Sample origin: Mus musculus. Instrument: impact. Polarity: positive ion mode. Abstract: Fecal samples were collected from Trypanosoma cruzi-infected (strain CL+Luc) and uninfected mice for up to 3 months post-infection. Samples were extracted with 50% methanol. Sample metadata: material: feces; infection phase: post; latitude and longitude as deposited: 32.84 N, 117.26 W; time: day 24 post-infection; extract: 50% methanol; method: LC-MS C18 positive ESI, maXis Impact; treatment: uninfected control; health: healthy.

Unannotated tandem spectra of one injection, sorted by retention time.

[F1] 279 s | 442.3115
375.237   100; 371.261   9; 353.253   11; 335.239   7; 253.195   21; 228.051   19; 213.165   7; 199.150   9; 187.148   8; 177.060   11; 149.097   7; 145.106   8; 145.033   7; 140.111   36; 137.064   18; 135.121   8; 131.075   87; 130.090   14; 124.080   34; 120.088   8; 119.089   10; 116.076   8; 109.106   9; 107.090   10; 103.080   18; 99.087   7; 95.089   11; 81.075   8

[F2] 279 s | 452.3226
450.298   19; 449.261   14; 415.325   8; 408.326   11; 407.306   17; 406.309   52; 397.312   12; 379.304   8; 377.245   12; 271.208   19; 253.198   14; 227.183   7; 213.168   8; 201.167   7; 173.136   8; 159.121   11; 156.081   80; 145.104   15; 135.120   8; 123.124   7; 121.106   8; 112.092   9; 110.076   100; 109.106   8; 107.089   11; 95.065   7; 93.075   8; 81.075   8

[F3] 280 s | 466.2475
345.147   29; 317.187   5; 303.054   20; 280.175   5; 279.173   20; 273.165   18; 253.157   18; 229.143   5; 226.166   21; 225.163   100; 225.125   5; 209.132   10; 182.141   7; 181.137   47; 172.120   8; 169.137   24; 166.091   6; 160.083   12; 147.120   6; 139.054   5; 136.079   5; 133.106   5; 126.133   8; 124.116   9; 121.109   5; 120.085   5; 112.080   12; 86.102   24

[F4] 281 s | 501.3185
499.319   15; 498.321   17; 462.264   8; 345.146   8; 337.256   6; 319.246   6; 317.070   16; 274.167   11; 273.163   47; 246.172   17; 245.168   100; 229.156   9; 228.051   6; 218.177   6; 217.174   49; 208.067   6; 171.121   6; 156.082   8; 134.101   14; 133.106   8; 132.086   16; 126.025   10; 121.107   5; 120.085   8; 116.075   17; 110.075   10; 98.101   17; 86.102   12

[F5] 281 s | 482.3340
480.307   7; 480.259   4; 479.293   3; 465.292   4; 464.290   4; 463.277   4; 436.319   4; 360.162   4; 359.163   14; 358.158   8; 331.171   7; 209.136   3; 201.165   6; 199.151   3; 187.149   3; 173.136   4; 159.119   4; 157.085   8; 156.081   100; 149.139   5; 147.122   5; 145.107   6; 135.121   4; 135.084   3; 133.107   5; 131.074   13; 126.026   3; 110.076   58

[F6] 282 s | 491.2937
489.320   6; 489.248   2; 447.239   2; 421.264   3; 420.266   22; 419.263   100; 369.198   3; 361.218   2; 351.184   5; 333.178   2; 284.241   2; 245.155   2; 233.166   2; 227.145   2; 209.138   2; 197.139   1; 180.104   3; 173.135   2; 149.100   3; 147.120   2; 145.107   2; 131.088   2; 121.105   2; 120.084   3; 119.089   2; 105.073   2; 95.090   2; 86.103   2

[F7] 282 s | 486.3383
484.285   14; 483.322   17; 419.263   96; 360.166   28; 359.161   100; 353.251   11; 351.184   12; 332.172   10; 331.168   41; 271.145   12; 225.168   8; 173.138   11; 171.121   9; 166.089   9; 161.137   8; 159.120   11; 157.084   14; 156.081   39; 147.117   10; 143.091   8; 135.122   10; 133.105   8; 132.080   12; 131.074   91; 126.024   9; 120.086   10; 110.075   29; 103.079   15

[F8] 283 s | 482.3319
480.302   13; 465.287   11; 464.284   26; 462.272   16; 360.165   23; 359.161   95; 358.154   33; 339.273   17; 337.256   13; 331.169   21; 330.160   13; 299.142   14; 227.146   12; 215.182   13; 213.168   11; 211.153   11; 208.068   15; 201.167   15; 199.150   12; 161.136   12; 159.121   16; 156.081   100; 147.122   14; 145.106   11; 131.075   32; 126.026   39; 125.100   10; 110.076   58

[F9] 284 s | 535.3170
533.343   6; 484.251   8; 463.279   8; 462.268   26; 411.296   30; 410.293   100; 409.307   17; 374.201   9; 356.188   6; 351.218   8; 337.255   15; 333.211   7; 250.192   6; 249.189   43; 231.178   11; 213.168   11; 162.115   5; 151.116   5; 148.008   15; 147.121   7; 144.106   18; 137.100   12; 135.121   6; 133.105   7; 126.026   48; 121.106   13; 119.089   5; 85.033   12

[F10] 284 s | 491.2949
489.320   5; 487.218   3; 469.212   5; 433.274   3; 423.208   8; 421.268   5; 420.268   25; 419.264   100; 406.198   3; 405.198   10; 387.185   6; 369.192   6; 369.146   14; 368.135   14; 367.131   26; 351.186   5; 287.168   4; 245.157   4; 209.138   3; 204.069   16; 190.054   3; 180.106   17; 149.099   5; 147.121   3; 146.063   4; 133.106   3; 120.086   3; 110.076   3

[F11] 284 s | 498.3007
464.285   77; 463.270   28; 462.270   79; 452.314   24; 371.125   28; 349.170   30; 339.271   31; 337.256   65; 319.246   21; 317.067   21; 245.168   31; 229.161   26; 227.183   37; 227.147   26; 213.169   31; 208.068   38; 204.067   21; 201.168   26; 199.151   28; 185.135   20; 180.106   25; 159.121   30; 156.081   60; 147.121   21; 135.121   26; 133.105   22; 126.026   100; 110.076   33

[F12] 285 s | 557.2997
555.250   46; 555.195   4; 554.247   100; 537.240   7; 536.232   10; 518.225   4; 500.221   5; 499.219   4; 498.215   17; 456.314   4; 432.278   10; 428.211   8; 396.185   10; 374.208   4; 373.203   19; 372.215   5; 305.186   8; 288.198   12; 192.106   14; 150.005   4; 149.010   4; 148.009   52; 144.106   7; 137.064   5; 133.091   5; 126.027   6; 120.085   4; 107.092   4
